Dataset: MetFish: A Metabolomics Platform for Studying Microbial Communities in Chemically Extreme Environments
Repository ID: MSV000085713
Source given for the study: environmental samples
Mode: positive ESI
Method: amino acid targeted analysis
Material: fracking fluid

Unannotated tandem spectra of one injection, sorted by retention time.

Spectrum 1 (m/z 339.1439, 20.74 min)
(89.0918,5.1)
(157.0888,2.8)
(170.0967,12.1)
(171.1045,61.0)
(172.0759,4.2)
(174.0917,6.3)
(186.0917,100.0)
(202.0866,2.0)
(234.0586,3.0)
(322.1438,3.5)
(339.1486,4.5)

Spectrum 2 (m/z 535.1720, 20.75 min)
(57.0707,28.8)
(59.9911,13.7)
(116.0533,52.7)
(170.0967,4.2)
(171.1045,15.1)
(172.1163,20.4)
(174.0916,6.3)
(186.0917,100.0)
(187.0952,14.3)
(250.0770,4.2)
(364.1456,9.4)
(365.1512,3.6)
(371.1633,4.8)
(472.1696,7.8)

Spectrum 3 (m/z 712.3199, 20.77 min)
(90.0953,8.3)
(92.1109,6.0)
(170.0967,14.7)
(171.1045,12.5)
(172.0759,7.5)
(174.0916,15.8)
(186.0917,29.7)
(187.0957,4.9)
(202.0864,4.2)
(234.0587,6.6)
(323.1469,5.0)
(341.1568,100.0)
(342.1599,9.7)
(372.1709,30.6)

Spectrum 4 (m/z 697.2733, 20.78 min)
(171.1045,19.7)
(186.0917,100.0)
(187.0953,11.0)
(290.1181,21.7)
(335.1424,17.5)
(338.1779,13.4)
(341.1573,18.8)
(345.1281,11.3)
(357.1220,20.6)
(363.1387,23.2)
(364.1450,14.8)
(372.1735,11.4)
(503.2252,36.1)
(533.2354,14.1)

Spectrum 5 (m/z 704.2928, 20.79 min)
(170.0966,10.4)
(171.1044,17.4)
(174.0917,15.4)
(186.0917,89.3)
(187.0952,10.2)
(234.0586,7.6)
(335.1427,16.3)
(340.1535,9.1)
(341.1567,100.0)
(364.1451,10.8)
(365.1534,44.5)
(371.1645,8.5)
(470.1150,7.5)
(503.2250,9.7)

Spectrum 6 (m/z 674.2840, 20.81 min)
(170.0966,7.2)
(171.1044,13.6)
(172.0759,2.3)
(174.0916,4.8)
(186.0917,32.2)
(187.0953,3.6)
(234.0587,3.8)
(317.1322,3.7)
(323.1458,3.1)
(335.1428,100.0)
(340.1536,8.7)
(341.1566,92.2)

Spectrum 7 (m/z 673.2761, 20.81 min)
(171.1045,21.9)
(186.0917,100.0)
(187.0951,12.3)
(334.1347,6.0)
(335.1427,28.6)
(336.1461,7.6)
(337.1400,7.3)
(340.1537,19.7)
(355.1810,6.4)
(485.2145,13.0)
(491.2285,13.1)
(503.2243,16.4)
(509.2379,16.1)
(528.1429,6.6)

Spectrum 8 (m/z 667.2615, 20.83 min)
(171.1045,16.8)
(186.0917,100.0)
(335.1423,8.6)
(341.1569,30.0)
(355.1812,9.8)
(433.1227,9.7)
(485.2147,39.6)
(487.1932,9.6)
(503.1129,15.5)
(503.2244,52.1)
(504.1166,8.6)
(504.2288,10.4)
(522.1287,18.4)
(548.1682,10.2)

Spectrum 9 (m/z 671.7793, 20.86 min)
(170.0966,8.7)
(171.1045,58.8)
(172.1077,6.9)
(174.0915,3.8)
(186.0917,100.0)
(187.0952,12.1)
(235.0663,5.8)
(334.1351,10.7)
(335.1427,64.0)
(336.1459,41.4)
(337.1412,52.9)
(338.1427,7.4)
(485.2155,4.0)
(503.2245,4.7)

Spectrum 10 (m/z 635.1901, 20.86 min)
(88.0222,7.3)
(119.9941,10.1)
(164.0531,12.4)
(170.0967,7.5)
(171.1044,14.3)
(174.0917,11.6)
(186.0917,51.7)
(187.0953,7.3)
(192.0481,9.9)
(234.0586,8.1)
(323.1462,100.0)
(324.1494,8.1)
(335.1428,27.5)
(341.1566,12.8)

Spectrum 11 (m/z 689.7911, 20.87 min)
(170.0966,3.2)
(171.1045,20.3)
(172.1078,2.4)
(186.0916,100.0)
(187.0950,11.8)
(235.0663,4.2)
(250.0538,2.2)
(334.1349,5.5)
(335.1419,3.6)
(340.1489,4.9)
(341.1560,2.8)
(364.1456,4.0)
(371.1629,4.7)

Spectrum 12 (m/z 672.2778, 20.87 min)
(170.0969,6.8)
(171.1046,53.0)
(172.1079,9.0)
(186.0917,100.0)
(187.0951,18.1)
(334.1355,9.5)
(335.1426,41.9)
(336.1460,31.3)
(337.1412,35.0)
(338.1427,11.9)
(485.2157,9.6)
(491.2280,8.4)
(503.2254,11.5)
(509.2383,12.1)

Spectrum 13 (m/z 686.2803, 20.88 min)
(170.0966,3.2)
(171.1045,18.7)
(186.0916,100.0)
(187.0951,10.0)
(235.0663,4.2)
(250.0537,3.9)
(333.1272,4.6)
(334.1342,9.5)
(335.1418,4.4)
(341.1564,3.9)
(364.1456,6.9)
(365.1518,2.9)
(371.1630,2.8)
(485.2139,4.6)

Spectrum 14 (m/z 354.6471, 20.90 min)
(90.0952,10.5)
(157.0889,11.2)
(168.0811,15.2)
(169.0884,45.2)
(170.0966,28.7)
(171.1044,36.2)
(172.0760,24.6)
(174.0916,20.7)
(185.0817,9.7)
(186.0917,100.0)
(187.0957,12.0)
(202.0865,8.8)
(234.0587,9.8)
(252.0690,12.3)

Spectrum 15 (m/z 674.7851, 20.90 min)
(170.0966,8.6)
(171.1044,9.1)
(174.0919,4.0)
(186.0916,12.7)
(234.0590,3.4)
(317.1320,3.7)
(323.1462,3.9)
(335.1427,99.7)
(336.1457,8.1)
(340.1537,5.2)
(341.1565,100.0)
(342.1596,4.6)

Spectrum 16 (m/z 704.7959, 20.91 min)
(170.0966,16.2)
(171.1045,38.6)
(174.0915,9.0)
(186.0916,66.0)
(187.0951,6.9)
(234.0586,6.3)
(335.1428,65.4)
(340.1531,7.0)
(341.1566,100.0)
(342.1595,5.2)
(364.1455,5.8)
(365.1533,41.4)
(371.1648,11.4)
(372.1704,21.4)

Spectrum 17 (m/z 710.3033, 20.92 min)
(170.0965,8.6)
(171.1045,23.3)
(174.0917,7.4)
(186.0917,100.0)
(187.0950,14.4)
(338.1784,6.9)
(340.1537,20.2)
(341.1567,41.2)
(371.1659,25.3)
(372.1710,13.4)
(491.2281,6.7)
(509.2389,25.3)
(540.2526,12.8)
(559.1564,6.8)

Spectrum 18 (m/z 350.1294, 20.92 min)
(70.0659,3.3)
(156.0812,4.5)
(157.0890,43.4)
(158.0922,2.5)
(160.0759,2.8)
(169.0888,5.8)
(170.0968,7.7)
(171.1046,8.7)
(172.0760,100.0)
(173.0795,6.0)
(174.0917,7.0)
(186.0917,19.8)
(187.0953,3.2)
(234.0588,3.2)

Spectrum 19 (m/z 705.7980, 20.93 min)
(170.0967,18.0)
(171.1045,26.7)
(174.0917,8.8)
(186.0917,34.9)
(187.0951,5.6)
(234.0586,6.8)
(335.1428,100.0)
(336.1456,8.0)
(341.1566,80.9)
(342.1597,8.7)
(365.1534,31.2)
(366.1567,6.5)
(371.1656,8.2)
(372.1707,37.9)

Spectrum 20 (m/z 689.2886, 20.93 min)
(170.0966,2.8)
(171.1045,19.1)
(174.0917,2.5)
(186.0917,100.0)
(187.0950,10.4)
(235.0665,4.2)
(334.1351,5.4)
(335.1415,2.4)
(340.1489,4.9)
(364.1456,4.0)
(365.1524,2.5)
(371.1629,4.7)
(372.1702,2.2)

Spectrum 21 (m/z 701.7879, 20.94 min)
(170.0967,6.6)
(171.1045,40.8)
(186.0916,100.0)
(187.0951,11.5)
(334.1353,6.7)
(335.1426,21.5)
(336.1459,13.3)
(337.1403,14.3)
(338.1782,5.9)
(364.1455,12.7)
(365.1525,9.6)
(366.1564,5.6)
(367.1527,7.1)
(371.1633,5.6)

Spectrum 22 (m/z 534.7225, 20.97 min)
(170.0966,2.1)
(171.1045,19.7)
(172.1065,2.1)
(186.0917,100.0)
(187.0950,11.0)
(235.0664,2.5)
(334.1349,2.5)
(364.1458,10.9)
(365.1498,2.9)
(371.1629,7.2)
(472.1696,2.0)

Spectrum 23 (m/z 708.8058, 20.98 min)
(170.0968,9.4)
(171.1046,49.0)
(172.1080,6.8)
(186.0917,100.0)
(187.0952,14.6)
(335.1429,22.3)
(336.1461,13.0)
(337.1398,20.0)
(338.1772,7.7)
(371.1631,14.8)
(372.1702,12.2)
(374.1686,6.8)
(493.2079,8.7)
(509.2400,8.8)

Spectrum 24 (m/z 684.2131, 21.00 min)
(88.0222,13.7)
(119.9941,28.0)
(164.0531,26.7)
(170.0966,19.6)
(171.1045,26.2)
(172.0759,20.8)
(174.0917,26.3)
(186.0917,100.0)
(187.0952,13.1)
(192.0481,14.8)
(234.0586,12.2)
(341.1568,21.3)
(343.1537,14.6)
(372.1707,78.2)

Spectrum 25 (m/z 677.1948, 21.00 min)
(119.9941,16.7)
(164.0531,19.7)
(170.0967,25.2)
(171.1044,31.4)
(174.0917,14.4)
(186.0917,47.9)
(192.0481,15.9)
(335.1428,76.6)
(336.1460,78.3)
(337.1410,28.0)
(341.1566,97.8)
(342.1595,52.3)
(343.1543,25.9)
(365.1535,100.0)

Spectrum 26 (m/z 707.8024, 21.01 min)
(170.0967,30.2)
(171.1045,63.5)
(174.0916,14.4)
(186.0917,100.0)
(335.1428,69.9)
(336.1459,73.1)
(337.1401,19.8)
(341.1564,21.4)
(343.1543,14.6)
(355.0786,17.7)
(365.1532,13.5)
(371.1630,15.8)
(372.1705,35.6)
(373.1736,21.0)

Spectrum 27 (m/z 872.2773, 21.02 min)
(170.0969,5.6)
(171.1046,23.0)
(186.0917,100.0)
(187.0951,14.5)
(235.0663,5.3)
(266.0484,17.8)
(267.0554,7.0)
(334.1354,5.3)
(364.1456,11.5)
(371.1634,11.3)
(372.1703,19.3)
(437.1535,13.8)
(501.1159,51.2)
(502.1191,9.1)

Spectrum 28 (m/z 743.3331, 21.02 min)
(92.1110,9.8)
(157.0888,7.5)
(170.0967,22.2)
(171.1044,9.3)
(172.0759,9.9)
(174.0920,10.8)
(186.0919,10.3)
(234.0585,7.2)
(252.0688,5.3)
(325.1622,4.6)
(357.1467,5.2)
(371.1668,6.9)
(372.1707,100.0)
(373.1741,9.2)

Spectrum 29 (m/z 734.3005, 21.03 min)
(171.1045,62.0)
(186.0917,100.0)
(236.0378,20.8)
(338.1776,18.4)
(357.0823,15.1)
(364.1457,24.6)
(365.1533,42.9)
(371.1657,51.8)
(465.0948,12.9)
(489.1842,12.7)
(518.2100,14.3)
(525.2283,14.0)
(533.2351,42.0)
(540.2524,46.6)

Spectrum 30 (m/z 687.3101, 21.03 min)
(170.0967,16.1)
(171.1045,25.3)
(174.0917,13.0)
(186.0917,53.9)
(187.0952,8.3)
(234.0584,7.7)
(252.0695,5.5)
(364.1453,6.0)
(365.1536,100.0)
(366.1563,12.0)
(371.1645,7.0)
(372.1705,9.8)
(485.2150,5.1)
(486.2167,7.9)

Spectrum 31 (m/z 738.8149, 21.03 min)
(170.0966,25.3)
(171.1045,65.4)
(174.0919,11.3)
(186.0917,100.0)
(187.0951,14.3)
(364.1456,13.3)
(365.1535,46.4)
(366.1566,28.0)
(367.1524,47.7)
(371.1630,38.1)
(372.1703,59.3)
(373.1739,27.8)
(374.1685,44.0)
(524.2225,10.0)

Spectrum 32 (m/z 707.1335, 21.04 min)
(170.0966,28.9)
(171.1043,20.3)
(172.0759,6.9)
(174.0917,15.4)
(186.0917,28.5)
(234.0588,11.6)
(335.1428,100.0)
(336.1459,25.1)
(341.1567,18.9)
(342.1592,11.1)
(355.0786,24.7)
(365.1528,7.3)
(366.1561,7.0)
(372.1705,38.9)

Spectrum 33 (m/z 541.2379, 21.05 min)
(170.0969,2.8)
(171.1045,19.6)
(172.1075,2.3)
(174.0918,2.3)
(186.0917,100.0)
(187.0950,11.5)
(340.1502,2.1)
(364.1461,2.7)
(371.1630,15.4)
(372.1689,4.0)
(478.1830,2.9)

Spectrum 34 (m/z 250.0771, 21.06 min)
(170.0968,5.7)
(171.0916,7.8)
(171.1046,25.4)
(174.0915,4.9)
(185.1077,7.4)
(203.0943,7.3)
(205.0562,8.8)
(218.0636,7.1)
(219.0715,24.0)
(220.0793,55.6)
(221.0830,5.8)
(235.0665,15.1)
(236.0617,100.0)
(250.0785,50.1)

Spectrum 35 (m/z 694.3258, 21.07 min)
(92.1109,12.9)
(170.0967,20.8)
(171.1045,17.8)
(172.0759,19.9)
(174.0917,38.6)
(186.0917,71.3)
(187.0952,9.9)
(202.0866,9.1)
(234.0587,20.0)
(252.0688,7.8)
(365.1535,17.3)
(371.1655,9.1)
(372.1707,100.0)
(373.1739,8.4)

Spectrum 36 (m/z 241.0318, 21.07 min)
(55.0550,2.6)
(73.0656,3.6)
(88.0222,5.2)
(119.9941,3.7)
(167.9939,100.0)
(168.9971,11.8)
(169.9895,9.1)
(177.0702,13.1)
(195.0808,6.1)
(222.0409,50.8)
(223.0433,12.7)
(224.0370,6.3)
(241.0320,36.9)

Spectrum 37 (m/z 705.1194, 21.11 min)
(170.0967,29.4)
(171.1045,30.8)
(174.0917,23.0)
(186.0918,69.9)
(203.0767,57.1)
(234.0591,18.2)
(235.0482,44.8)
(266.0308,15.2)
(335.1429,78.1)
(341.1569,100.0)
(365.1535,47.7)
(371.1649,15.0)
(372.1707,30.6)
(402.1244,12.4)

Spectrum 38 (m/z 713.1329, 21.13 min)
(170.0968,17.4)
(171.1044,13.8)
(172.0760,11.3)
(174.0917,32.9)
(186.0917,54.5)
(203.0767,52.7)
(234.0591,18.3)
(235.0483,39.6)
(266.0308,14.8)
(341.1568,100.0)
(342.1598,15.9)
(358.0818,14.1)
(359.0852,14.5)
(372.1708,47.1)

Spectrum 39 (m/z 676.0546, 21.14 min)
(164.0531,8.9)
(170.0967,10.4)
(171.1044,9.6)
(174.0916,17.3)
(186.0917,33.3)
(234.0587,9.4)
(323.1536,18.0)
(335.1433,100.0)
(336.1456,15.9)
(337.1337,14.6)
(341.1567,98.8)
(342.1595,14.2)
(365.1535,54.7)
(368.0982,13.4)

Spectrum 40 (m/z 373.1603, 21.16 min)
(92.1109,41.4)
(157.0890,57.5)
(170.0967,100.0)
(171.1012,33.6)
(172.0760,61.0)
(173.0798,13.2)
(174.0917,45.6)
(175.0950,12.0)
(186.0919,13.1)
(202.0869,10.2)
(234.0586,22.4)
(252.0680,13.7)
(325.1621,17.8)
(357.1470,20.4)

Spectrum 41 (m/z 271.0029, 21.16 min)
(57.0707,3.7)
(69.0707,2.9)
(72.0452,100.0)
(73.0485,2.7)
(83.0863,2.5)
(95.0862,2.8)
(109.1018,3.3)
(121.1016,2.3)
(123.1172,2.0)
(165.9785,2.5)
(225.9454,6.7)
(235.1699,2.1)
(240.2327,4.8)
(271.0032,10.3)

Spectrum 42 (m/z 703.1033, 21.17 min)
(171.1046,12.8)
(174.0917,15.9)
(186.0917,60.1)
(187.0952,8.6)
(245.0508,11.4)
(287.0853,100.0)
(288.0884,9.0)
(338.1783,8.8)
(341.0628,9.0)
(363.0472,26.9)
(365.1526,10.1)
(372.1717,9.2)
(503.2254,10.1)
(509.2389,11.7)

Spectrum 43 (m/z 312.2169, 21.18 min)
(57.0707,3.8)
(88.0222,37.2)
(119.9941,100.0)
(123.0807,4.5)
(130.0656,9.1)
(131.0733,21.1)
(136.0218,5.3)
(151.9660,10.1)
(161.0964,5.2)
(164.0531,83.6)
(165.0548,9.1)
(172.0761,3.6)
(183.0656,4.1)
(192.0480,24.5)

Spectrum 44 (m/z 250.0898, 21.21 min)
(84.0439,5.5)
(170.0963,5.2)
(171.0910,7.3)
(171.1038,16.8)
(174.0908,3.1)
(185.1076,6.1)
(203.0942,4.0)
(205.0561,6.3)
(218.0631,4.0)
(219.0713,14.9)
(220.0793,38.5)
(221.0826,5.1)
(235.0668,11.3)
(236.0618,100.0)

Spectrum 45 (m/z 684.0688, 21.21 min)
(119.9941,20.5)
(164.0531,25.1)
(174.0917,21.5)
(186.0917,49.7)
(192.0479,18.1)
(202.0688,12.9)
(326.1591,32.4)
(339.1314,42.6)
(341.1569,28.0)
(355.1611,14.2)
(371.1022,23.1)
(371.1669,15.3)
(372.1707,100.0)
(388.1410,14.0)

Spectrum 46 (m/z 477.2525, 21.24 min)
(77.0920,28.7)
(92.1109,47.3)
(170.0967,56.9)
(171.1045,55.7)
(174.0916,27.0)
(186.0915,12.4)
(187.1123,5.6)
(197.1931,7.1)
(202.0866,7.2)
(234.0587,38.7)
(252.0683,10.6)
(310.1427,100.0)
(311.1458,9.4)
(325.1617,35.7)

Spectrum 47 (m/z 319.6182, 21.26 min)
(121.0288,7.0)
(157.0889,52.5)
(170.0967,33.7)
(171.1044,36.8)
(172.0760,100.0)
(173.0797,5.2)
(174.0916,26.4)
(186.0916,49.0)
(202.0866,5.9)
(221.0509,6.2)
(225.0551,4.9)
(234.0586,11.8)
(236.0758,7.2)
(306.1039,10.9)

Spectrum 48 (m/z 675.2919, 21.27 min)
(186.0916,25.2)
(202.0693,15.0)
(298.1228,14.6)
(323.1538,43.4)
(335.1437,100.0)
(336.1226,41.1)
(337.1337,28.4)
(340.0790,15.9)
(341.1569,97.1)
(351.1490,15.5)
(352.1565,15.9)
(365.1541,20.2)
(368.0982,31.3)
(385.1375,20.3)

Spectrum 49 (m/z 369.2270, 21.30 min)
(97.0654,3.7)
(123.0809,4.9)
(157.0889,6.5)
(170.0967,18.4)
(171.1045,47.8)
(172.0760,12.0)
(172.1067,3.6)
(174.0920,18.1)
(175.0956,5.1)
(186.0917,100.0)
(202.0867,4.1)
(220.9908,4.2)
(234.0589,6.7)
(354.0916,9.1)

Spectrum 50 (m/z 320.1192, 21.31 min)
(157.0889,50.0)
(170.0967,16.3)
(171.1045,32.2)
(172.0759,100.0)
(173.0794,4.6)
(174.0916,12.9)
(186.0916,43.7)
(187.0949,4.5)
(203.0940,2.7)
(221.0509,7.3)
(234.0584,4.5)
(236.0750,6.0)
(306.1036,22.5)
(320.1234,4.3)

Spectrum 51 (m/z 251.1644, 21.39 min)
(84.0443,2.4)
(170.0966,6.5)
(171.1044,11.7)
(174.0912,2.4)
(219.0717,3.0)
(220.0792,7.6)
(221.0828,3.5)
(236.0617,100.0)
(237.0638,13.5)

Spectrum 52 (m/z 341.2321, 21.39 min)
(90.0952,64.4)
(157.0887,27.1)
(170.0966,100.0)
(171.1041,22.4)
(172.0760,29.0)
(172.1079,5.1)
(174.0915,43.7)
(186.0916,21.6)
(187.0955,6.1)
(202.0863,10.6)
(234.0589,27.1)
(297.1346,11.7)
(323.1462,39.7)
(326.1329,17.4)

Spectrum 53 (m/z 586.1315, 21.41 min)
(88.0223,9.2)
(157.0889,31.5)
(168.0811,9.4)
(169.0888,24.2)
(170.0967,12.0)
(171.1382,22.5)
(172.0760,100.0)
(174.0916,29.4)
(186.0918,19.2)
(203.0941,9.7)
(234.0589,9.5)
(325.1701,19.9)
(352.0729,31.3)
(471.1050,11.1)

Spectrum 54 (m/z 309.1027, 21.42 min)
(88.0237,12.1)
(121.1032,7.9)
(123.0825,14.9)
(157.0890,10.7)
(160.0760,9.1)
(171.1042,11.0)
(172.0760,23.2)
(174.0917,13.8)
(186.0918,11.0)
(220.9907,32.9)
(245.1328,11.6)
(265.0857,100.0)
(266.0888,9.9)
(294.0672,18.5)

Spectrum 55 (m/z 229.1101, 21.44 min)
(57.0707,2.9)
(69.0706,2.3)
(83.0862,3.0)
(95.0861,4.0)
(108.0448,2.0)
(109.1016,4.1)
(168.0813,2.2)
(171.1044,2.9)
(175.1483,2.4)
(196.0762,4.0)
(198.0917,8.7)
(215.0944,100.0)
(229.1099,75.6)

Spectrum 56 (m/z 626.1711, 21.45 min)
(88.0223,9.3)
(92.1109,14.0)
(170.0967,9.9)
(171.1046,5.8)
(172.0760,23.6)
(174.0917,28.9)
(186.0917,14.2)
(202.0863,5.2)
(234.0587,10.4)
(252.0684,7.8)
(325.1620,6.6)
(357.1474,7.6)
(372.1708,100.0)
(373.1743,8.5)

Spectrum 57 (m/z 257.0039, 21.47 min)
(57.0707,5.5)
(69.0707,2.4)
(88.0222,100.0)
(89.0210,2.2)
(89.0257,13.0)
(90.0180,29.3)
(95.0862,3.0)
(99.0810,2.6)
(109.1017,3.4)
(121.1016,3.5)
(156.1386,5.9)
(192.1834,2.5)
(220.1781,2.6)
(238.1886,3.0)

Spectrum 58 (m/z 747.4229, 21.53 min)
(92.1108,8.9)
(170.0966,8.6)
(171.1044,4.8)
(172.0759,6.6)
(174.0916,12.6)
(186.0916,13.6)
(234.0585,5.4)
(252.0686,4.1)
(325.1621,4.0)
(371.1664,4.2)
(372.1707,75.3)
(373.1738,5.6)
(376.2600,100.0)
(377.2631,17.5)

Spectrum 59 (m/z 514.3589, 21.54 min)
(77.0919,3.0)
(88.0222,2.7)
(89.0604,9.1)
(129.1049,9.1)
(133.0862,5.8)
(170.0967,3.6)
(171.1056,11.3)
(171.1382,100.0)
(172.1416,6.7)
(174.0916,7.2)
(186.0916,7.2)
(234.0587,4.9)
(252.0690,3.0)
(362.1561,13.0)

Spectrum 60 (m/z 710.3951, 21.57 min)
(84.0814,4.3)
(170.0966,14.2)
(171.1043,3.7)
(174.0917,16.9)
(186.0917,9.5)
(202.0865,3.6)
(234.0587,12.3)
(317.1323,37.7)
(318.1358,4.0)
(335.1428,100.0)
(336.1458,10.9)
(376.2600,26.9)
(377.2631,3.7)
(395.2341,3.0)
